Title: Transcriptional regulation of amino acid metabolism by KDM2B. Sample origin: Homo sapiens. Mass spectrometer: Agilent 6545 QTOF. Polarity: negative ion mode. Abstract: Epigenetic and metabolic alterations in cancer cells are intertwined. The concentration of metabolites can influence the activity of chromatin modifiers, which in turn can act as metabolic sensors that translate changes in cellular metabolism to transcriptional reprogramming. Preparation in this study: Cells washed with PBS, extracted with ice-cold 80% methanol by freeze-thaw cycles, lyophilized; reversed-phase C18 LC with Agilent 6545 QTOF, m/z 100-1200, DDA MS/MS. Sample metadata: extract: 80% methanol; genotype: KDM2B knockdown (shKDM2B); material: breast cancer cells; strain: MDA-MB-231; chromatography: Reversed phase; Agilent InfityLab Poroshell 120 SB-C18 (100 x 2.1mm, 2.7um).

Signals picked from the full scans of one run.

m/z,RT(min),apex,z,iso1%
278.057,18.95,4.5e4,-,-
170.990,18.96,9.0e4,-,-
252.994,18.96,6.4e4,-,-
238.996,18.97,6.2e4,-,-
103.919,18.98,4.1e4,-,-
222.984,19.02,9.8e4,-,-
292.048,19.06,1.1e5,-,-
207.029,19.06,7.9e4,-,-
293.045,19.07,8.1e4,-,-
102.947,19.09,7.8e4,-,-
186.933,19.10,5.0e4,-,-
291.052,19.11,7.4e4,-,-
92.994,19.13,4.8e4,-,-
190.021,19.15,8.6e4,-,-
164.926,19.21,8.0e4,-,-
251.938,19.23,4.2e4,-,-
205.932,19.28,4.1e4,-,-
221.946,19.29,1.4e5,-,-
382.550,19.34,4.6e4,-,-
426.022,19.35,1.3e5,-,-
402.994,19.35,5.3e4,-,-
138.983,19.38,7.3e4,-,-
234.026,19.40,8.6e4,-,-
403.555,19.41,4.7e4,2,42
235.022,19.43,7.2e4,-,-
206.972,19.44,5.5e4,-,-
188.022,19.44,5.2e4,-,-
209.028,19.52,5.6e4,-,-
604.905,19.52,4.1e4,-,-
188.981,19.52,6.4e4,-,-
442.018,19.55,4.2e4,-,-
233.030,19.62,3.9e4,-,-
190.018,19.64,5.5e4,-,-
203.020,19.70,4.1e4,-,-
196.035,19.70,3.9e4,-,-
98.954,19.73,1.4e5,-,-
567.915,19.76,9.1e4,1,21
163.041,19.79,1.1e5,-,-
165.020,19.81,1.6e5,-,-
164.024,19.82,4.3e4,-,-
197.939,19.86,6.4e4,-,-
135.009,19.86,4.5e4,-,-
176.024,19.93,1.6e5,-,-
289.058,19.93,1.1e5,-,-
199.935,19.93,4.3e4,-,-
170.940,19.98,4.9e4,-,-
188.906,19.98,4.5e4,-,-
225.897,20.01,3.6e4,-,-
193.016,20.03,7.2e4,-,-
521.984,20.16,3.9e4,-,-
505.988,20.22,1.9e5,-,-
174.008,20.35,7.1e4,-,-
225.897,20.48,3.8e4,-,-
147.010,20.52,1.4e5,-,-
98.954,20.55,5.6e4,-,-
146.937,20.57,1.4e5,-,-
174.045,20.62,7.5e4,-,-
146.937,20.67,1.4e5,-,-
225.897,20.67,3.6e4,-,-
147.010,20.73,1.5e5,-,-
237.003,20.74,3.8e4,-,-
225.845,20.75,3.6e4,-,-
173.025,20.76,3.6e4,-,-
163.041,21.00,5.9e4,-,-
205.052,21.07,5.2e4,-,-
174.045,21.26,8.0e4,-,-
142.995,21.32,3.7e4,-,-
163.041,21.33,5.5e4,-,-
174.008,21.52,6.7e4,-,-
163.004,21.55,5.4e4,-,-
174.045,21.73,7.7e4,-,-
174.008,21.82,6.7e4,-,-
163.004,21.94,5.6e4,-,-
163.005,22.47,5.2e4,-,-
188.906,22.57,4.0e4,-,-
162.985,22.64,5.8e4,-,-
163.005,22.81,5.3e4,-,-
193.016,22.84,4.7e4,-,-
207.931,23.04,1.9e5,-,-
193.016,23.13,5.6e4,-,-
188.906,23.18,3.9e4,-,-
164.926,23.57,6.8e4,-,-
165.020,23.75,7.7e4,-,-
103.039,23.99,6.8e4,-,-
165.020,24.07,7.7e4,-,-
162.985,24.51,7.0e4,-,-
164.926,24.65,6.7e4,-,-
103.039,24.99,6.1e4,-,-
192.928,24.99,6.7e4,-,-
136.908,24.99,6.2e4,-,-
207.931,25.01,2.0e5,-,-
102.947,25.04,5.9e4,-,-
207.836,25.08,2.0e5,-,-
182.896,25.08,5.0e4,-,-
165.020,25.55,8.1e4,-,-
213.871,25.66,3.9e4,-,-
174.045,25.85,8.0e4,-,-
162.985,26.22,6.5e4,-,-
192.928,26.30,5.2e4,-,-
163.005,26.42,5.3e4,-,-
188.906,26.45,3.5e4,-,-
174.045,26.59,6.9e4,-,-
163.005,26.59,5.0e4,-,-
165.020,26.72,7.8e4,-,-
174.044,26.72,6.8e4,-,-
163.005,26.74,5.4e4,-,-
162.985,26.82,5.9e4,-,-
193.016,27.05,5.5e4,-,-
162.985,27.15,6.2e4,-,-
192.928,27.34,5.2e4,-,-
193.016,27.54,5.7e4,-,-
162.985,27.73,6.2e4,-,-
163.005,27.82,5.0e4,-,-
192.928,27.87,4.6e4,-,-
162.985,27.96,6.4e4,-,-
193.016,28.02,5.1e4,-,-
162.985,28.14,6.2e4,-,-
162.985,28.30,5.7e4,-,-
192.928,28.53,4.8e4,-,-
163.005,28.65,4.9e4,-,-
193.016,28.66,4.8e4,-,-
192.928,28.70,5.3e4,-,-
162.985,28.99,6.9e4,-,-
165.020,29.04,7.1e4,-,-
197.939,29.24,3.5e4,-,-
193.016,29.31,5.2e4,-,-
192.928,29.33,5.0e4,-,-
165.020,29.46,7.0e4,-,-
164.926,29.55,7.0e4,-,-
165.020,29.67,7.0e4,-,-
162.985,29.71,6.3e4,-,-
165.020,29.74,7.0e4,-,-
164.926,29.89,6.4e4,-,-
